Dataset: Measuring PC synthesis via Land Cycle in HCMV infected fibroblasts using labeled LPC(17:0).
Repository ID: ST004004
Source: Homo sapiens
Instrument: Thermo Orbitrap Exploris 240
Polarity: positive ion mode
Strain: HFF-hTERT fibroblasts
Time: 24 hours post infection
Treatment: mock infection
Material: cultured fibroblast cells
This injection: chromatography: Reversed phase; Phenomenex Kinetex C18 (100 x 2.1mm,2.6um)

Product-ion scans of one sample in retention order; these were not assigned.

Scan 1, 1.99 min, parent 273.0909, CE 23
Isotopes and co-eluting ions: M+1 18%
strong (>30%): 273.0911
weak (<5%): 60.0183 255.1751 260.9915 264.0356

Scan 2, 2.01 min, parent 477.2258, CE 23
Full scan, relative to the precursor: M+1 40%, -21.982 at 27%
strong (>30%): 477.2259
medium (5-30%): 240.0776 444.2291
weak (<5%): 50.9959 174.0257 286.0437 306.9308

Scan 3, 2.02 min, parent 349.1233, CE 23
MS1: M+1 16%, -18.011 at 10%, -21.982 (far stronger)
strong (>30%): 189.0499 289.1022 349.1234
medium (5-30%): 62.9817 233.0396
weak (<5%): 53.8968 115.0452 158.9662 187.8643 203.0652 231.0608 292.9989

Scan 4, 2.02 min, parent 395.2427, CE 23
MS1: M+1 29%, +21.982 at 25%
strong (>30%): 395.2428
medium (5-30%): 308.7541 377.2328

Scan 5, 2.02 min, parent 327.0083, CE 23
strong (>30%): 271.0790

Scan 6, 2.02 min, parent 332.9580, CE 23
strong (>30%): 332.9580
medium (5-30%): 276.9862 291.0019 318.9424
weak (<5%): 63.9998 66.0700 74.0447 105.9038 154.1236 272.9917 275.0077 305.0172

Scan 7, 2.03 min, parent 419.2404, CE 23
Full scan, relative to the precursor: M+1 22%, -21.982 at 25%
strong (>30%): 419.2402

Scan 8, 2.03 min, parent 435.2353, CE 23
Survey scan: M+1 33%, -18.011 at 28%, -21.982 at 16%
strong (>30%): 435.2364
weak (<5%): 65.0852 96.9973 173.0748 320.0777

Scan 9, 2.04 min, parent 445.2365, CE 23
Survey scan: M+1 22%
strong (>30%): 445.2368
weak (<5%): 327.1411

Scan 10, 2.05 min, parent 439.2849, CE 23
strong (>30%): 310.1333
medium (5-30%): 311.1297 424.9516 439.2853
weak (<5%): 149.0599 219.1743 376.9845 410.9279 425.9515

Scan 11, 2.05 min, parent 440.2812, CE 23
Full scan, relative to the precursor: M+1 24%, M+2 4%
strong (>30%): 311.1295 312.1330
weak (<5%): 58.0469 80.9477 149.0598 369.8727 422.0623 426.9492 429.1818

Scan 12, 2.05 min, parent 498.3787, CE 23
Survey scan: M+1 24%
strong (>30%): 75.8759 138.0442 169.1645 192.1300 197.8774 351.1414 442.9587 445.9549 469.2251

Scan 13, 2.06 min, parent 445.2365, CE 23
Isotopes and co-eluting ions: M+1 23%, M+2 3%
strong (>30%): 445.2373
medium (5-30%): 53.9189 90.1227 96.0341 109.1384 139.9197 151.1063 183.0999 328.1463

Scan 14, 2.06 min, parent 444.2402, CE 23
strong (>30%): 444.2401
weak (<5%): 130.8973

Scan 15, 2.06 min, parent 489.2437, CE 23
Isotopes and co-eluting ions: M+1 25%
strong (>30%): 489.2449
weak (<5%): 56.9058 177.0598 277.7867 410.6570

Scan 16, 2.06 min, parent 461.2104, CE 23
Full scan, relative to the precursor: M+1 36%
strong (>30%): 461.2074
weak (<5%): 73.0061 78.0316 93.9621 141.0868 267.8319 302.1080

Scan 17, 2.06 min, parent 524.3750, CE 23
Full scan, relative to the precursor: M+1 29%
strong (>30%): 67.9313 67.9424 144.8900 328.2486 349.1233 410.2188 450.7906 521.2248

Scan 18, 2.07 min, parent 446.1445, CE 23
strong (>30%): 446.2401
medium (5-30%): 445.2372

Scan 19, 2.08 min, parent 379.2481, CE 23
strong (>30%): 323.1851 346.9736 379.2479
medium (5-30%): 219.1746 332.9577 347.9741 364.9842
weak (<5%): 92.0043 178.0753 237.9486 245.0564 301.7615

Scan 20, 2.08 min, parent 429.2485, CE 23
strong (>30%): 385.0920
medium (5-30%): 193.0497 341.0179 341.0651 359.0290 359.0759 386.0961 411.2371

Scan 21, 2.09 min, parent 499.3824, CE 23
strong (>30%): 59.0492 61.9213 78.9660 92.9406 117.0911 175.1329 225.2261 247.0637 328.8553 447.1591 484.9041

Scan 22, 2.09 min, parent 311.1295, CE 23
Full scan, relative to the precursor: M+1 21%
strong (>30%): 107.0491 311.1296
medium (5-30%): 149.0598
weak (<5%): 83.0491 108.0524 121.0647 127.0561 145.0669 237.1122 293.1195

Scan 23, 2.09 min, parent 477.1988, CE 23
strong (>30%): 419.2408 444.2287
medium (5-30%): 52.0135 80.9479 130.8743 145.8691 240.0777 389.9982

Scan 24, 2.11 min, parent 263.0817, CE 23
strong (>30%): 263.0813
weak (<5%): 51.9491 83.0020 93.0361 157.8374 244.9601 245.1551 245.1906 248.9548

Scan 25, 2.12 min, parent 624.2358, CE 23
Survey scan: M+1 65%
strong (>30%): 69.2147 70.8938 74.2817 74.4220 74.7295 105.7676 107.9174 129.1982 156.9878 259.4723

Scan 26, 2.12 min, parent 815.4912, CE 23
strong (>30%): 179.0118 212.8913 301.2487 387.6847 610.8378 727.0485 803.2579

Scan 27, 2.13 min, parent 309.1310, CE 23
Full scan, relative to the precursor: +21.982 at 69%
strong (>30%): 309.1295
medium (5-30%): 80.9479 107.0492 174.0583
weak (<5%): 52.0391 60.9741 92.0266 149.0598 183.8756 202.8781 219.8041

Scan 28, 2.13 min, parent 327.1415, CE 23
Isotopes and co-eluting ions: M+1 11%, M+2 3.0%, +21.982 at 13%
strong (>30%): 327.1412
weak (<5%): 271.0790

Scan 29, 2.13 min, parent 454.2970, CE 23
strong (>30%): 325.1457
medium (5-30%): 232.8292 263.8019 306.1002 438.3762 454.2993

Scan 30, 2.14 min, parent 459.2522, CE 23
strong (>30%): 459.2524
medium (5-30%): 306.9635
weak (<5%): 199.7722 280.9833
